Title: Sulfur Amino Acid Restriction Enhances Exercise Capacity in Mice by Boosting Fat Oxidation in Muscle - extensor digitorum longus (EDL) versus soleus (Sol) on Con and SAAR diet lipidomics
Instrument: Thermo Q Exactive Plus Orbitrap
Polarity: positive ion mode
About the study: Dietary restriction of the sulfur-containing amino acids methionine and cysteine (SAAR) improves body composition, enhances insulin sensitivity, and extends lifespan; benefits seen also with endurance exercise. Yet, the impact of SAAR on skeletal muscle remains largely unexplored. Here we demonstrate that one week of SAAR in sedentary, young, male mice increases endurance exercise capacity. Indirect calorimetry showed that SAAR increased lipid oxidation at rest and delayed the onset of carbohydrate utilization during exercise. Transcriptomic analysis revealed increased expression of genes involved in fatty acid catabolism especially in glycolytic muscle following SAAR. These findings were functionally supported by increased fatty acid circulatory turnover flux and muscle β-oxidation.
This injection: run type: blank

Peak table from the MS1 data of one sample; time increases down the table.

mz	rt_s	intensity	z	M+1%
624.359	400	2.0e5	-	-
706.436	400	2.0e5	1	37
616.405	400	1.9e5	-	-
430.316	400	1.7e5	-	-
630.442	400	1.4e5	-	-
578.389	400	1.3e5	-	-
600.374	400	1.1e5	-	-
640.353	400	1.1e5	-	-
325.237	400	9.9e4	-	-
584.379	400	8.4e4	-	-
591.358	400	8.4e4	-	-
491.340	400	7.9e4	-	-
613.319	400	7.5e4	-	-
790.458	400	7.1e4	-	-
535.367	400	7.1e4	-	-
526.337	400	6.7e4	-	-
672.394	400	6.7e4	-	-
297.169	400	6.2e4	-	-
660.395	402	1.7e5	-	-
586.358	402	1.2e5	-	-
724.411	402	1.1e5	-	-
620.326	402	9.7e4	-	-
385.221	402	8.6e4	-	-
682.400	402	7.8e4	-	-
606.421	402	6.4e4	-	-
267.195	403	2.1e5	-	-
676.389	403	1.5e5	-	-
311.221	403	1.3e5	-	-
570.363	403	1.1e5	-	-
255.231	403	9.3e4	-	-
369.227	403	8.4e4	-	-
454.316	403	6.5e4	-	-
711.282	405	2.3e5	1	33
806.416	405	2.2e5	1	40
530.369	405	2.1e5	1	33
734.359	405	2.0e5	1	37
788.405	405	1.4e5	-	-
776.405	405	1.3e5	-	-
254.211	405	1.3e5	-	-
648.431	405	1.3e5	-	-
505.320	405	1.1e5	-	-
747.354	405	1.0e5	-	-
325.284	405	9.9e4	-	-
702.405	405	9.2e4	-	-
313.237	406	1.9e5	-	-
320.206	406	1.7e5	-	-
456.331	406	1.7e5	-	-
630.384	406	1.7e5	-	-
377.195	406	1.5e5	-	-
652.390	406	1.3e5	-	-
718.437	406	1.2e5	-	-
384.310	406	1.0e5	-	-
307.188	406	9.8e4	-	-
760.447	406	8.5e4	-	-
734.468	406	7.9e4	-	-
390.284	406	7.8e4	-	-
418.315	406	7.4e4	-	-
367.172	406	7.3e4	-	-
676.426	408	1.7e5	-	-
358.294	408	1.6e5	-	-
632.363	408	1.5e5	-	-
732.509	408	1.2e5	-	-
412.341	408	1.2e5	-	-
551.326	408	1.2e5	-	-
518.347	408	1.1e5	-	-
732.452	408	1.1e5	-	-
335.219	408	9.4e4	-	-
592.405	408	9.4e4	-	-
376.269	408	8.9e4	-	-
694.437	408	8.9e4	-	-
462.342	408	8.3e4	-	-
766.458	408	8.3e4	-	-
561.382	408	7.8e4	-	-
808.468	408	7.7e4	-	-
330.263	408	7.4e4	-	-
644.363	408	7.1e4	-	-
832.505	408	6.9e4	-	-
430.279	409	2.1e5	-	-
542.368	409	1.6e5	-	-
458.274	409	1.5e5	-	-
542.389	409	9.9e4	-	-
386.326	409	9.7e4	-	-
526.374	409	9.5e4	-	-
423.177	409	9.2e4	-	-
716.421	409	8.1e4	-	-
662.447	409	8.0e4	-	-
425.252	409	7.6e4	-	-
589.378	409	7.5e4	-	-
383.242	409	7.4e4	-	-
642.421	409	7.4e4	-	-
273.167	409	7.1e4	-	-
620.400	411	2.4e5	1	32
678.405	411	2.1e5	-	-
594.348	411	2.1e5	-	-
662.410	411	2.1e5	1	39
285.290	411	1.9e5	-	-
504.353	411	1.7e5	-	-
646.416	411	1.6e5	-	-
484.326	411	1.6e5	-	-
704.421	411	1.6e5	-	-
